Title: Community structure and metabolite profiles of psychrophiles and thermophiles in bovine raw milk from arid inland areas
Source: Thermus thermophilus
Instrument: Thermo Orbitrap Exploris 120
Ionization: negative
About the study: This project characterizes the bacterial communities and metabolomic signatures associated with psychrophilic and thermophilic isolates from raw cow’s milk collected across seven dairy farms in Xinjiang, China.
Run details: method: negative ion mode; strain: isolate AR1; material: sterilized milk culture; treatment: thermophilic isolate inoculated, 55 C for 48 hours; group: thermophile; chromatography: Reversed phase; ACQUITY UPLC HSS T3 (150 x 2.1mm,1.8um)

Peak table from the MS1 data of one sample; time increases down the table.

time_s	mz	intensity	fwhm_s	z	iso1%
351	815.5649	3.4e4	9	-	-
351	397.3691	3.2e4	17	-	-
351	369.1755	3.1e4	2	-	-
351	728.6421	3.1e4	5	-	-
351	669.4519	2.8e4	6	-	-
351	562.3085	2.8e4	5	-	-
351	158.9788	2.5e4	3	-	-
351	257.0698	2.4e4	4	-	-
352	631.0909	3.1e4	2	-	-
352	329.1530	2.5e4	2	-	-
352	468.1237	2.4e4	3	-	-
352	615.0119	1.9e4	2	-	-
352	323.0217	9.2e4	56	-	-
352	629.0936	7.9e4	3	-	-
352	393.0171	6.6e4	42	-	-
352	711.0521	5.8e4	3	-	-
352	389.2914	5.1e4	6	-	-
352	299.0269	3.8e4	4	-	-
352	751.3734	2.9e4	3	-	-
352	473.2433	2.5e4	5	-	-
352	656.1127	1.4e5	3	1	21
352	739.0476	8.3e4	2	1	42
352	269.0459	4.4e4	2	-	-
352	487.1153	2.9e4	2	-	-
352	142.0512	2.7e4	3	-	-
352	875.6728	2.2e4	3	-	-
352	275.0538	2.1e4	3	-	-
352	211.0989	2.0e4	4	-	-
353	355.2244	2.7e4	5	-	-
353	375.2585	2.7e4	2	-	-
353	116.9215	1.8e4	2	-	-
353	544.1032	5.6e4	19	-	-
353	179.1080	4.2e4	2	-	-
353	800.5452	2.3e4	2	-	-
353	458.0259	4.2e4	25	-	-
353	323.2233	3.1e4	3	-	-
353	315.8942	2.9e4	3	-	-
353	329.1095	2.2e4	5	-	-
353	582.0333	2.2e4	1	-	-
353	573.3327	1.7e5	2	1	34
353	242.0826	5.2e4	3	-	-
353	345.0321	4.8e4	3	-	-
353	140.9864	3.2e4	24	-	-
353	740.5251	3.1e4	5	-	-
354	419.2113	1.4e5	2	1	25
354	820.3187	4.2e4	2	1	51
354	424.1786	3.0e4	2	-	-
354	125.0247	2.4e4	4	-	-
354	697.4815	2.3e4	2	-	-
354	407.1876	6.4e4	3	-	-
354	397.1591	5.1e4	3	-	-
354	743.5463	3.3e4	3	-	-
354	439.1253	1.7e5	2	1	29
354	132.8681	1.5e5	71	-	-
354	617.3589	9.1e4	2	1	36
354	955.1893	4.8e4	4	-	-
354	435.2527	4.3e4	9	-	-
354	801.3074	3.6e4	5	-	-
354	384.3569	2.9e4	11	-	-
354	615.1463	2.6e4	1	-	-
354	700.4156	2.3e4	3	-	-
354	325.2390	2.1e4	3	-	-
354	114.0563	1.8e4	2	-	-
355	819.3170	5.1e4	4	-	-
355	257.2126	4.2e4	12	-	-
355	479.1189	3.7e4	2	-	-
355	283.2283	3.3e4	14	-	-
355	749.4520	2.9e4	2	-	-
355	856.6623	2.8e4	13	-	-
355	348.2754	2.4e4	1	-	-
355	775.4054	4.0e4	2	-	-
355	317.8906	3.5e4	7	-	-
355	647.0398	3.2e4	3	-	-
355	273.8916	3.2e4	8	-	-
355	117.0196	3.1e4	4	-	-
355	581.4355	3.0e4	2	-	-
355	855.5966	3.0e4	2	-	-
355	510.1030	3.0e4	2	-	-
355	623.2583	2.6e4	4	-	-
355	423.1821	1.9e4	2	-	-
355	297.0477	5.7e4	6	-	-
355	452.0727	4.9e4	3	-	-
355	142.9292	3.6e4	23	-	-
355	183.0050	3.5e4	10	-	-
355	802.3099	2.9e4	2	-	-
355	588.3281	2.4e4	3	-	-
355	875.6720	2.3e4	1	-	-
355	780.5498	2.3e4	2	-	-
355	605.2976	2.3e4	2	-	-
355	425.0537	9.0e4	2	1	26
355	661.3852	5.9e4	2	-	-
355	223.1342	3.0e4	2	-	-
355	704.5257	2.0e4	2	-	-
356	389.0769	7.5e4	2	-	-
356	653.3031	6.5e4	2	-	-
356	585.0819	4.4e4	36	-	-
356	211.1342	3.4e4	2	-	-
356	767.5446	3.4e4	2	-	-
356	794.5482	3.1e4	8	-	-
356	611.1617	2.2e4	5	-	-
356	382.9360	4.6e4	3	-	-
356	554.1476	4.5e4	2	-	-
356	588.2887	3.0e4	4	-	-
356	702.5084	2.4e4	3	-	-
356	607.2965	2.3e4	4	-	-
356	386.1646	1.2e5	3	1	30
356	599.3196	7.8e4	4	-	-
356	341.1799	6.1e4	5	-	-
356	333.2077	4.7e4	6	-	-
356	775.0650	4.1e4	2	-	-
356	155.9941	2.9e4	18	-	-
356	767.1169	2.8e4	7	-	-
356	717.6021	2.8e4	10	-	-
356	869.6482	2.7e4	2	-	-
357	720.1251	8.7e4	2	-	-
357	803.0604	8.0e4	3	1	40
357	693.1050	5.9e4	2	-	-
357	322.2158	4.8e4	2	-	-
357	411.3849	3.5e4	24	-	-
357	654.3061	2.8e4	1	-	-
357	563.0666	2.6e4	5	-	-
357	903.5922	2.4e4	3	-	-
357	131.0352	2.1e4	4	-	-
357	642.2705	2.7e4	3	-	-
357	605.0453	2.4e4	2	-	-
357	821.6319	2.4e4	8	-	-
357	544.2806	2.4e4	2	-	-
357	185.0821	2.2e4	2	-	-
357	127.0151	3.5e4	3	-	-
357	138.8903	3.1e4	8	-	-
357	718.6110	2.6e4	6	-	-
357	380.2734	2.5e4	6	-	-
357	433.3174	5.8e4	6	-	-
357	384.3568	3.5e4	8	-	-
357	539.1283	3.1e4	4	-	-
357	665.4184	3.0e4	7	-	-
357	777.5566	2.8e4	4	-	-
358	291.1970	1.2e5	3	1	25
358	437.1273	9.0e4	1	-	-
358	355.0461	5.5e4	2	-	-
358	621.4387	2.9e4	2	-	-
358	648.4698	2.5e4	2	-	-
358	504.1017	2.4e4	6	-	-
358	799.3117	8.1e4	2	1	63
358	380.2444	7.7e4	1	-	-
358	817.3221	6.9e4	2	1	74
358	779.5656	3.4e4	10	-	-
358	729.5451	3.3e4	11	-	-
358	296.2318	3.1e4	4	-	-
358	339.2543	2.6e4	2	-	-
358	367.2300	2.6e4	4	-	-
358	800.5443	2.3e4	3	-	-
358	115.0403	2.2e4	3	-	-
358	280.2366	2.6e4	6	-	-
358	743.5093	2.5e4	4	-	-
358	723.3823	2.3e4	2	-	-
358	848.5979	2.0e4	2	-	-
358	789.5485	2.0e4	2	-	-
358	706.4763	1.9e4	3	-	-
359	491.2672	1.3e5	2	1	40
359	537.2730	6.9e4	2	-	-
359	527.2440	5.7e4	2	-	-
359	551.1280	5.5e4	4	-	-
359	173.9578	3.0e4	2	-	-
359	739.0479	2.9e4	5	-	-
359	238.9131	1.1e5	23	-	-
359	753.5339	7.1e4	15	-	-
359	605.2966	3.9e4	11	-	-
359	545.0786	3.8e4	6	-	-
359	350.0404	3.5e4	18	-	-
359	632.3160	3.1e4	2	-	-
359	211.0989	2.4e4	9	-	-
359	638.2880	2.2e4	4	-	-
359	497.2223	4.2e4	1	-	-
359	493.3630	3.3e4	4	-	-
359	615.3063	3.3e4	6	-	-
359	561.0243	3.1e4	3	-	-
359	377.0861	3.0e4	4	-	-
359	196.9847	2.8e4	3	-	-
359	772.5428	2.6e4	3	-	-
359	510.1024	2.6e4	1	-	-
359	656.1123	7.9e4	3	-	-
359	477.3437	5.9e4	5	-	-
359	629.0937	5.3e4	3	-	-
359	341.2700	4.1e4	4	-	-
359	905.5422	3.8e4	12	-	-
359	667.1010	3.5e4	3	-	-
359	231.1393	3.0e4	2	-	-
359	468.1232	2.6e4	5	-	-
359	355.2245	2.6e4	4	-	-
360	570.1345	6.6e4	4	-	-
360	121.9998	3.5e4	10	-	-
360	711.0529	3.0e4	3	-	-
360	524.3002	2.6e4	2	-	-
360	726.6269	2.6e4	6	-	-
360	691.5855	2.5e4	4	-	-
360	369.1445	2.4e4	3	-	-
360	551.1952	2.4e4	4	-	-
360	455.2713	2.4e4	3	-	-
360	579.3315	5.1e4	5	-	-
360	218.9637	4.5e4	29	-	-
360	763.5607	4.0e4	3	-	-
360	784.1366	7.8e4	2	-	-
360	867.0728	7.3e4	2	-	-
360	465.1991	4.3e4	2	-	-
360	389.0768	2.9e4	3	-	-
360	839.0773	2.8e4	3	-	-
361	425.0538	6.0e4	2	-	-
361	372.0665	5.3e4	3	-	-
361	821.5679	5.0e4	11	-	-
361	349.2154	4.9e4	3	-	-
361	373.0636	4.4e4	3	-	-
361	183.0050	3.1e4	5	-	-
361	325.2390	3.1e4	4	-	-
361	426.2009	2.8e4	5	-	-
361	419.0509	2.4e4	4	-	-
361	453.1135	1.2e5	6	-	-
361	452.0728	4.2e4	2	-	-
361	757.1175	4.0e4	3	-	-
361	475.2003	3.9e4	9	-	-
361	725.0698	3.6e4	14	-	-
361	154.9476	3.3e4	29	-	-
361	769.1137	2.8e4	2	-	-
361	129.0195	2.4e4	3	-	-
361	213.0958	4.1e4	3	-	-
361	785.4346	3.9e4	2	-	-
361	278.2211	3.2e4	15	-	-
361	717.0809	3.0e4	2	-	-
362	396.2219	9.8e4	3	1	29
362	754.5367	3.9e4	22	-	-
362	309.1716	2.9e4	3	-	-
362	673.3954	3.9e4	18	-	-
362	533.2280	3.7e4	8	-	-
362	214.8597	3.1e4	5	-	-
362	118.9329	2.7e4	1	-	-
362	307.2648	2.5e4	1	-	-
362	776.5539	6.0e4	17	-	-
362	562.3083	4.0e4	13	-	-
362	208.0982	3.2e4	3	-	-
362	408.2187	3.1e4	12	-	-
362	433.1924	2.4e4	2	-	-
362	329.1381	1.4e5	2	-	-
362	429.2321	8.4e4	3	-	-
362	855.5974	3.9e4	15	-	-
362	669.0863	2.9e4	4	-	-
362	463.3104	2.7e4	3	-	-
363	356.1572	5.7e4	2	-	-
363	346.2602	5.6e4	4	-	-
363	521.3701	5.6e4	5	-	-
363	442.1041	5.2e4	23	-	-
363	331.1351	6.4e4	2	-	-
363	861.6409	2.7e4	6	-	-
363	102.9322	7.5e4	47	-	-
363	408.2971	4.2e4	8	-	-
363	824.5805	3.7e4	11	-	-
363	500.2790	3.7e4	5	-	-
363	270.2159	3.1e4	3	-	-
363	503.0550	2.7e4	5	-	-
364	720.1247	8.1e4	3	-	-
364	953.3988	4.9e4	2	-	-
364	803.0600	4.8e4	5	-	-
364	155.9942	3.1e4	5	-	-
364	474.3085	2.6e4	2	-	-
364	775.0642	2.2e4	2	-	-
364	831.1599	1.6e5	3	1	29
364	935.3891	1.5e5	3	1	69
364	848.1504	6.6e4	3	-	-
364	931.0855	5.9e4	2	-	-
364	821.6316	3.3e4	7	-	-
364	249.1498	2.5e4	1	-	-
364	634.1464	7.9e4	3	-	-
364	345.0406	5.4e4	3	-	-
364	607.1278	4.5e4	5	-	-
364	157.9189	4.4e4	8	-	-
364	130.9988	3.2e4	17	-	-
364	875.6733	2.8e4	4	-	-
364	257.0695	2.2e4	3	-	-
364	283.1919	5.7e4	3	-	-
364	689.0865	4.0e4	5	-	-
364	777.5580	4.0e4	1	-	-
364	510.1022	3.4e4	9	-	-
364	700.4958	3.0e4	3	-	-
364	843.5951	2.7e4	2	-	-
364	346.0478	2.5e4	1	-	-
365	325.0187	5.1e4	32	-	-
365	565.3966	4.8e4	5	-	-
365	100.9612	4.5e4	11	-	-
365	504.1015	2.7e4	2	-	-
365	528.1834	2.7e4	2	-	-
365	829.5794	2.7e4	3	-	-
365	512.0982	2.5e4	5	-	-
365	512.0748	1.5e5	6	1	43
365	783.3713	1.2e5	2	1	49
365	481.1576	5.8e4	2	-	-
365	843.3372	4.5e4	1	-	-
365	635.1523	3.8e4	14	-	-
365	744.6369	2.5e4	3	-	-
365	115.9210	1.4e5	59	-	-
365	469.1083	1.3e5	2	-	-
365	353.2160	1.1e5	3	-	-
365	609.4269	4.5e4	8	-	-
365	256.0733	4.1e4	3	-	-
365	457.0257	2.8e4	4	-	-
365	529.3173	2.8e4	4	-	-
365	221.1550	2.7e4	2	-	-
366	136.8631	5.6e4	8	-	-
366	763.5622	3.5e4	5	-	-
366	611.1628	2.4e4	2	-	-
366	597.3944	6.0e4	22	-	-
366	146.9937	3.5e4	12	-	-
366	756.5576	3.2e4	4	-	-
366	528.0882	3.1e4	3	-	-
366	692.5779	2.7e4	4	-	-
366	429.2142	6.2e4	3	-	-
366	756.5947	3.2e4	3	-	-
367	679.1541	6.8e4	3	-	-
367	156.9781	4.5e4	15	-	-
367	895.1718	1.3e5	3	1	23
367	501.0552	5.3e4	3	-	-
367	912.1627	4.7e4	2	-	-
367	667.1009	4.2e4	1	-	-
367	426.2007	3.2e4	4	-	-
367	696.4696	3.0e4	3	-	-
367	715.1297	2.9e4	4	-	-
367	355.1948	8.2e4	3	-	-
367	723.3499	5.8e4	2	-	-
367	667.1537	5.6e4	14	-	-
367	132.9237	4.4e4	4	-	-
367	856.6627	3.8e4	7	-	-
367	298.2474	3.5e4	1	-	-
367	124.0406	3.3e4	2	-	-
367	848.5961	3.0e4	2	-	-
367	404.1292	2.6e4	2	-	-
367	476.1422	2.1e4	1	-	-
367	784.1375	8.5e4	4	-	-
367	867.0719	5.4e4	4	-	-
367	757.1183	4.2e4	3	-	-
367	699.4978	4.0e4	9	-	-
367	753.3727	3.7e4	4	-	-
367	741.5440	3.6e4	2	-	-
367	820.5652	3.6e4	9	-	-
367	743.5457	3.3e4	9	-	-
367	537.3486	2.7e4	1	-	-
368	698.1594	8.6e4	3	-	-
368	700.4147	4.3e4	13	-	-
368	905.5411	4.3e4	5	-	-
368	516.1252	4.3e4	3	-	-
368	639.2839	3.6e4	5	-	-
368	772.5419	3.6e4	3	-	-
368	562.3273	3.2e4	1	-	-
368	319.2284	1.7e5	5	1	20
368	753.0984	4.3e4	5	-	-
368	821.6328	3.9e4	6	-	-
368	291.1973	3.7e4	2	-	-
368	309.1718	2.7e4	3	-	-
368	671.1402	4.1e4	2	-	-
368	196.9036	3.7e4	6	-	-
368	710.1680	3.6e4	4	-	-
368	714.1317	3.6e4	4	-	-
369	528.1833	5.0e4	6	-	-
369	303.2335	4.2e4	21	-	-
369	419.0511	3.2e4	3	-	-
369	541.0750	2.5e4	2	-	-
369	671.0836	4.2e4	3	-	-
369	632.3159	4.2e4	3	-	-
369	741.1539	3.6e4	2	-	-
369	717.6012	3.5e4	10	-	-
369	774.1803	2.9e4	2	-	-
369	959.1834	8.8e4	3	-	-
369	901.4813	5.5e4	2	-	-
369	827.3977	5.3e4	1	-	-
369	815.5651	4.6e4	20	-	-
369	244.9857	4.0e4	19	-	-
369	525.1841	3.7e4	1	-	-
369	691.5843	3.4e4	5	-	-
369	519.1765	3.3e4	2	-	-
369	747.5674	4.3e4	18	-	-
369	395.2658	3.9e4	9	-	-
369	645.1168	3.2e4	1	-	-
370	743.1664	4.9e4	3	-	-
370	717.5280	4.1e4	18	-	-
370	271.1204	3.2e4	4	-	-
370	699.4981	3.0e4	2	-	-
370	323.1538	2.4e4	3	-	-
370	329.1524	2.4e4	2	-	-
370	550.1114	1.1e5	2	-	-
370	476.8767	1.0e5	3	-	-
370	315.0580	6.9e4	3	-	-
370	317.0724	5.7e4	2	-	-
370	442.1041	5.2e4	7	-	-
370	161.9359	5.1e4	9	-	-
370	426.8770	5.0e4	3	-	-
370	824.5798	4.5e4	3	-	-
370	789.5492	4.3e4	5	-	-
370	779.5651	4.0e4	3	-	-
370	278.2211	3.7e4	7	-	-
370	183.0050	3.3e4	4	-	-
370	474.8799	1.6e5	2	-	-
370	299.0440	1.4e5	3	-	-
370	428.8741	1.3e5	2	-	-
